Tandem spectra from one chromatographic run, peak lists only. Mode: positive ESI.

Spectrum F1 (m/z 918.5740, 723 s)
184.0740 : 100;
86.0973 : 19;
918.5782 : 16;
125.0004 : 11

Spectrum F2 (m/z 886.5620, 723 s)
184.0741 : 100;
86.0973 : 19;
828.5117 : 13;
125.0004 : 10;
185.0779 : 4;
146.9824 : 4;
829.5153 : 4;
645.4902 : 3

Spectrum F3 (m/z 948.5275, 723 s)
184.0741 : 100;
86.0973 : 22;
125.0005 : 13;
948.5291 : 9;
185.0781 : 7

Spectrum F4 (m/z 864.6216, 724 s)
184.0740 : 100;
86.0973 : 17;
806.5715 : 16;
125.0004 : 10;
807.5757 : 7;
60.0818 : 4

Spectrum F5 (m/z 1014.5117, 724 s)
184.0740 : 100;
86.0973 : 22;
125.0005 : 15;
1014.5154 : 14;
185.0777 : 5

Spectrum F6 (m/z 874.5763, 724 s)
184.0741 : 100;
86.0973 : 34;
146.9823 : 19;
655.5303 : 19;
838.5985 : 15;
125.0003 : 10;
656.5310 : 6;
839.5977 : 5;
91.9338 : 5;
185.0777 : 5;
71.0737 : 4

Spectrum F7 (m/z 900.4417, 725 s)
184.0740 : 100;
86.0973 : 18;
125.0004 : 10;
900.4423 : 7;
185.0775 : 5

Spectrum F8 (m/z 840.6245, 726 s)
184.0740 : 100;
86.0973 : 20;
782.5721 : 10;
125.0004 : 9;
783.5729 : 4;
146.9822 : 4;
60.0818 : 3;
185.0778 : 3

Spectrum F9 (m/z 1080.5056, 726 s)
184.0741 : 100;
1080.5016 : 26;
86.0973 : 25;
125.0005 : 15;
185.0776 : 4;
91.9343 : 3;
91.9280 : 3

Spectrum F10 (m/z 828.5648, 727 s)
184.0740 : 100;
86.0973 : 21;
828.5618 : 12;
125.0004 : 9;
185.0778 : 7;
146.9822 : 6;
645.4865 : 3

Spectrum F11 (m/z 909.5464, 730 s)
184.0741 : 100;
283.0199 : 52;
909.5468 : 20;
86.0973 : 18;
125.0005 : 10;
649.5179 : 7;
91.0548 : 4;
95.0861 : 4;
203.0537 : 3;
67.0550 : 3;
852.5840 : 3

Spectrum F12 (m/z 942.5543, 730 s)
184.0742 : 100;
86.0973 : 39;
942.5650 : 37;
685.5406 : 30;
146.9825 : 20;
686.5421 : 17;
125.0007 : 13;
91.9293 : 11;
883.4814 : 9;
71.0740 : 5;
185.0774 : 3

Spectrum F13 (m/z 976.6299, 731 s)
184.0741 : 100;
918.5787 : 25;
86.0974 : 18;
125.0005 : 11;
919.5825 : 10;
185.0777 : 4

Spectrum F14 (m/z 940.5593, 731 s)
184.0742 : 100;
940.5588 : 43;
685.5412 : 41;
86.0973 : 41;
146.9826 : 18;
91.9301 : 18;
125.0004 : 14;
881.4778 : 11;
686.5433 : 10;
185.0774 : 4;
882.4991 : 4;
671.5207 : 4;
71.0738 : 4;
87.1005 : 3

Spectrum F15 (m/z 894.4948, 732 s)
184.0740 : 100;
86.0973 : 20;
125.0003 : 11;
894.5000 : 9;
185.0775 : 9

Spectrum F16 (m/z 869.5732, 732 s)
184.0741 : 100;
86.0973 : 20;
125.0005 : 11;
185.0780 : 5;
91.9277 : 3

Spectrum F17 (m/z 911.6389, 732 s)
184.0741 : 100;
86.0973 : 19;
125.0003 : 10;
185.0775 : 5;
852.5986 : 4;
283.0197 : 4;
853.5973 : 3

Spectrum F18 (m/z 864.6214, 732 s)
184.0741 : 100;
86.0973 : 16;
806.5718 : 15;
125.0004 : 8;
807.5763 : 5;
264.2691 : 3

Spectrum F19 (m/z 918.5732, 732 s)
184.0740 : 100;
86.0973 : 19;
918.5779 : 14;
125.0005 : 11;
185.0778 : 4

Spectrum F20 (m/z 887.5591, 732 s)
184.0740 : 100;
86.0973 : 18;
828.5774 : 13;
627.5372 : 12;
829.5804 : 10;
185.0778 : 9;
125.0004 : 8;
341.3066 : 6

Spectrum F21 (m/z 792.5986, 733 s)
184.0741 : 100;
86.0973 : 21;
125.0004 : 10;
725.5602 : 8;
792.5890 : 7;
542.4931 : 6;
146.9822 : 4;
60.0818 : 4;
185.0783 : 4

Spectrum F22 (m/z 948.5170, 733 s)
184.0740 : 100;
86.0973 : 20;
125.0003 : 12;
948.5300 : 8;
185.0776 : 6

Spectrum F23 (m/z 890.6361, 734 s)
184.0740 : 100;
86.0973 : 19;
125.0004 : 10;
832.5923 : 9;
185.0775 : 5;
833.5954 : 4

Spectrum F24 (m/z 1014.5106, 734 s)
184.0741 : 100;
86.0974 : 19;
125.0005 : 13;
1014.5173 : 12;
185.0774 : 4

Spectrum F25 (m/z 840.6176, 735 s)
184.0740 : 100;
86.0973 : 19;
782.5720 : 11;
125.0005 : 9;
198.0898 : 7;
783.5764 : 4;
60.0818 : 4

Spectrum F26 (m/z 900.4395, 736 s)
184.0740 : 100;
86.0973 : 21;
125.0004 : 12;
185.0774 : 4

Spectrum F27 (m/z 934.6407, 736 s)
184.0740 : 100;
876.5899 : 17;
86.0973 : 17;
125.0004 : 11;
877.5963 : 7;
185.0772 : 4

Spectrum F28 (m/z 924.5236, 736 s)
184.0741 : 100;
86.0973 : 19;
125.0005 : 12;
924.5294 : 12;
185.0778 : 7

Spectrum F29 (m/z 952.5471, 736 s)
184.0741 : 100;
86.0973 : 19;
125.0004 : 13;
185.0776 : 7;
952.5416 : 7

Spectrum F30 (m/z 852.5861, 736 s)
184.0740 : 100;
86.0973 : 18;
125.0004 : 10;
852.5913 : 8;
60.0818 : 4

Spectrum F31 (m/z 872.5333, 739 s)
184.0741 : 100;
86.0973 : 31;
804.5561 : 25;
146.9822 : 19;
621.4879 : 12;
125.0004 : 10;
185.0772 : 8;
575.5054 : 7;
805.5576 : 6;
872.5264 : 6;
622.4849 : 5;
599.5021 : 4;
95.0863 : 4;
67.0550 : 3

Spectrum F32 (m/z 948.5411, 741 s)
184.0741 : 100;
86.0974 : 21;
125.0004 : 13;
948.5392 : 9;
185.0779 : 4

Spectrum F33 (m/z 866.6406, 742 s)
184.0740 : 100;
86.0973 : 18;
808.5878 : 16;
125.0004 : 10;
809.5923 : 5;
185.0776 : 4;
60.0818 : 3

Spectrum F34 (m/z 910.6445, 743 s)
184.0740 : 100;
86.0973 : 17;
852.5897 : 15;
125.0004 : 9;
853.5944 : 7;
185.0770 : 4

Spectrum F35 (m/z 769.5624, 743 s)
184.0741 : 100;
86.0973 : 18;
125.0005 : 10;
185.0778 : 3;
60.0818 : 3

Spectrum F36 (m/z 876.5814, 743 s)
184.0740 : 100;
86.0973 : 21;
876.5847 : 11;
125.0004 : 9;
146.9823 : 5

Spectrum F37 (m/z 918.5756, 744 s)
184.0741 : 100;
86.0974 : 19;
125.0005 : 12;
918.5807 : 9;
185.0776 : 5

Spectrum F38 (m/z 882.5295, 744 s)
184.0741 : 100;
86.0974 : 19;
125.0005 : 11;
185.0776 : 5;
882.5365 : 4

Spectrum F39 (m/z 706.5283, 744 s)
184.0740 : 100;
185.0777 : 21;
86.0973 : 16;
186.0786 : 13;
125.0005 : 9;
87.1007 : 3;
60.0817 : 3

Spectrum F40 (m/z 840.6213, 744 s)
184.0740 : 100;
86.0973 : 15;
782.5717 : 14;
125.0005 : 8;
783.5718 : 4;
60.0817 : 3

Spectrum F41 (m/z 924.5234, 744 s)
184.0741 : 100;
86.0973 : 19;
924.5266 : 13;
125.0005 : 12;
185.0777 : 6

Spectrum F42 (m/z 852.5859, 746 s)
184.0740 : 100;
86.0973 : 16;
852.5903 : 10;
125.0003 : 9;
60.0817 : 3

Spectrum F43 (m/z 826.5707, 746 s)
184.0740 : 100;
86.0973 : 17;
826.5736 : 12;
125.0004 : 10;
60.0817 : 4

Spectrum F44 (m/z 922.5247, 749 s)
184.0740 : 100;
86.0973 : 19;
922.5286 : 15;
125.0005 : 11

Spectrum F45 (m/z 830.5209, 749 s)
184.0741 : 100;
86.0973 : 20;
125.0004 : 10;
830.5257 : 8;
185.0774 : 4;
60.0818 : 4

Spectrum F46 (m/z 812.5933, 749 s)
184.0740 : 100;
86.0973 : 17;
125.0004 : 10;
812.5952 : 8;
185.0775 : 7

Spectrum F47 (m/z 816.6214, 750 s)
184.0741 : 100;
758.5720 : 20;
86.0973 : 15;
125.0004 : 8;
759.5747 : 7

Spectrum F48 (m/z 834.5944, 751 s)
184.0740 : 100;
86.0973 : 20;
125.0004 : 11;
185.0776 : 6;
834.6042 : 4;
60.0818 : 4

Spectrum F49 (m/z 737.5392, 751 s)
184.0741 : 100;
86.0973 : 16;
554.4716 : 14;
125.0004 : 8;
737.5384 : 6;
104.1078 : 5;
555.4751 : 4

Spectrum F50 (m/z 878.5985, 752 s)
184.0740 : 100;
86.0973 : 20;
125.0004 : 11;
878.6031 : 8;
185.0776 : 6

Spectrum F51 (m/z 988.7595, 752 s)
311.2955 : 100;
988.7703 : 34;
184.0739 : 22;
91.9292 : 13;
312.2992 : 11;
247.2066 : 6;
71.0863 : 6;
86.0974 : 5;
125.0000 : 4;
291.2328 : 3

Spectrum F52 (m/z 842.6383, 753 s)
184.0740 : 100;
784.5875 : 15;
86.0973 : 14;
125.0004 : 8;
785.5911 : 4;
185.0775 : 4

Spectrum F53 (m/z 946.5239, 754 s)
184.0742 : 100;
86.0974 : 25;
125.0005 : 13;
146.9823 : 7;
653.5129 : 5;
71.0738 : 3

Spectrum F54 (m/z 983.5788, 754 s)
184.0742 : 100;
86.0974 : 21;
313.2747 : 12;
125.0006 : 11;
925.5197 : 9;
926.5228 : 9;
185.0773 : 7;
924.5239 : 6;
104.1077 : 4

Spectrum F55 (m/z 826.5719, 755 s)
184.0741 : 100;
86.0974 : 17;
125.0005 : 10;
826.5743 : 9;
185.0778 : 4;
60.0818 : 4

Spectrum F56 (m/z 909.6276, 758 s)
184.0741 : 100;
86.0973 : 21;
125.0005 : 11;
909.6194 : 7;
185.0783 : 4;
91.9291 : 3

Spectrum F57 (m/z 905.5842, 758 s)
184.0741 : 100;
86.0973 : 26;
125.0005 : 14;
905.5892 : 12;
722.5160 : 11;
146.9823 : 7;
629.5524 : 5;
185.0780 : 5;
846.5049 : 5;
95.0866 : 4;
81.0707 : 4;
67.0551 : 3;
71.0738 : 3

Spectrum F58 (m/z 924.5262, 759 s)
184.0742 : 100;
86.0974 : 20;
924.5266 : 14;
125.0006 : 12;
185.0777 : 6

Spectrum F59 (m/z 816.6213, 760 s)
184.0740 : 100;
758.5718 : 19;
86.0973 : 15;
125.0004 : 8;
759.5753 : 6;
60.0818 : 3

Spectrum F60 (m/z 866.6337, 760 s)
184.0741 : 100;
86.0973 : 17;
808.5859 : 13;
125.0005 : 8;
809.5895 : 4;
185.0776 : 4

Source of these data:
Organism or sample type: Homo sapiens
Acquired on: Q-Exactive
Preparation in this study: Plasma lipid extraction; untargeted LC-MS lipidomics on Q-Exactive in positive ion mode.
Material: plasma
Clinical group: early-stage lung cancer
Method: positive mode LC-MS, Q-Exactive
Study: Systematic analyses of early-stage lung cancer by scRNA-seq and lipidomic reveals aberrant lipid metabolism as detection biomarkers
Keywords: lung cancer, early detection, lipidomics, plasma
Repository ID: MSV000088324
